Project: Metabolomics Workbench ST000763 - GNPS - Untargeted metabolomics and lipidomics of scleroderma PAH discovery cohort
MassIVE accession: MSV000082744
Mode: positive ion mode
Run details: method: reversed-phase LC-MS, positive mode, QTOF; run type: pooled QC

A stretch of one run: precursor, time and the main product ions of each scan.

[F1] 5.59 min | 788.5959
788.5930 368
730.5357 999
184.0738 161

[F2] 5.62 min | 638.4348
638.4260 267
621.3124 999
565.2485 159
509.1851 220
453.1270 83
397.0578 39
279.1198 48
271.2061 33
223.0529 42
88.1131 68

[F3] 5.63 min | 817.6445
806.5411 31
759.5595 173
730.5391 999
688.3964 77
632.3390 46
582.3472 34
576.2684 84
219.1727 73
217.1601 47
184.0732 156

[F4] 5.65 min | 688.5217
671.4763 56
547.4678 999
431.0849 45
373.1016 110
371.1020 79
357.0723 108
356.0658 123
269.0009 54
266.9945 53
184.0775 103

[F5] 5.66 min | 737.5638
737.5590 999
678.4800 247
638.3629 14
554.4921 147
184.0806 8
184.0710 10

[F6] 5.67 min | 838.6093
838.6060 305
780.5551 999
578.5223 33
184.0740 123

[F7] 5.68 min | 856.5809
856.5695 999
839.5472 29
838.6234 41
812.5165 73
757.5583 163
756.5583 76
579.5313 186
578.5245 63
577.5165 36
184.0738 112

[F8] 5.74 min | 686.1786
429.0946 110
429.0795 110
371.1039 812
355.0712 999
341.0168 154
297.0838 66
281.0515 175
266.9981 206
223.0674 94
184.0726 47

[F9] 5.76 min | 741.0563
741.0671 214
725.5552 999
719.4680 95
703.5679 567
682.4632 153
682.4340 177
666.4984 207
666.4623 119
551.5094 119
184.0715 426

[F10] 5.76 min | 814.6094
814.6083 183
756.5514 999
184.0736 139

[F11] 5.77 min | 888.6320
888.6408 156
830.5710 999
756.5722 34
704.5851 31
703.5851 44
184.0709 113

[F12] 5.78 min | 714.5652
704.5885 81
703.5771 999
703.5312 38
685.0341 35
666.4818 435
573.4861 440
543.5084 39
542.4940 315
502.5010 41
184.0729 446

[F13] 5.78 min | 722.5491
722.5487 999
703.5809 11
693.0325 13
693.0175 52
682.4459 16
656.4129 11
520.5081 126
502.4996 109
346.0102 16
280.2645 18

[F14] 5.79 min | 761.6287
761.6287 102
703.5749 999
184.0732 292

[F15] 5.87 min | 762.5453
762.5512 999
704.5737 237
703.4526 31
682.4280 31
621.4929 631
577.5257 43
502.3351 92
385.2783 36
185.0733 44
184.0734 165

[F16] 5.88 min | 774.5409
766.5444 868
745.5314 72
745.4816 303
744.5518 999
707.4637 155
633.4787 88
623.5006 197
583.4777 99
561.4966 104
184.0714 677

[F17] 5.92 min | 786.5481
784.0624 89
767.5467 108
766.5655 69
743.4761 121
726.5552 115
645.4789 351
187.0856 69
186.0768 252
185.0776 215
184.0740 999

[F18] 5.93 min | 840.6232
782.5704 999
184.0735 137

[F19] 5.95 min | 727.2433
725.5718 541
725.5388 399
668.4984 629
667.4803 999
666.4899 464
586.5165 154
544.5051 148
543.4865 271
543.4753 99
184.0738 258

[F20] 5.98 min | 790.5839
752.5803 65
751.5777 76
732.5553 999
731.4664 50
649.5223 97
607.4694 57
369.3534 95
184.0740 267

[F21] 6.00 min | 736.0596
736.0666 676
732.5664 170
732.5350 128
676.5337 347
552.5186 111
346.0226 88
187.0828 86
186.0724 158
185.0781 283
184.0728 999

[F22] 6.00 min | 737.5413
678.5024 999
612.2731 949
549.4789 180
547.5237 898
523.5301 527
186.0728 471
184.0728 937
86.0979 285
59.0629 177

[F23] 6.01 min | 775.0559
775.0521 999
770.6003 32
755.5704 32
550.3196 41
522.5278 27
185.0843 32

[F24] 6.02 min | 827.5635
827.5696 999
782.5760 96
769.5484 71
740.5137 58
644.5287 65
628.5442 215
627.5402 113
627.5255 130
478.3418 84
184.0726 184

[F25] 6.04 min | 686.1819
686.1832 988
429.0894 192
371.1028 515
355.0715 999
341.0200 80
297.0825 149
281.0515 427
266.9984 120
223.0641 173
207.0326 94

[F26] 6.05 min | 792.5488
775.5472 101
734.5655 124
734.5436 44
733.4772 57
651.5266 63
609.4807 47
603.5353 999
184.0750 137

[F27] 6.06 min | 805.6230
805.6215 999
787.6196 18
782.5661 29
746.4814 36
622.4900 27
184.0723 351

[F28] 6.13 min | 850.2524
850.2499 999
815.2153 160
503.1075 57
445.1199 217
429.0894 182
371.1013 360
355.0706 526
341.0185 151
281.0508 131
266.9985 71

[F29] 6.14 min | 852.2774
817.2124 688
447.1177 342
431.0865 318
373.0988 429
372.1018 328
371.1020 634
357.0680 760
356.0691 530
355.0696 999
281.0514 302

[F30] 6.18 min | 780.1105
761.5884 54
760.5750 464
759.5717 999
758.5734 695
721.4791 342
597.4832 237
575.5048 64
478.3185 32
185.0753 62
184.0737 494
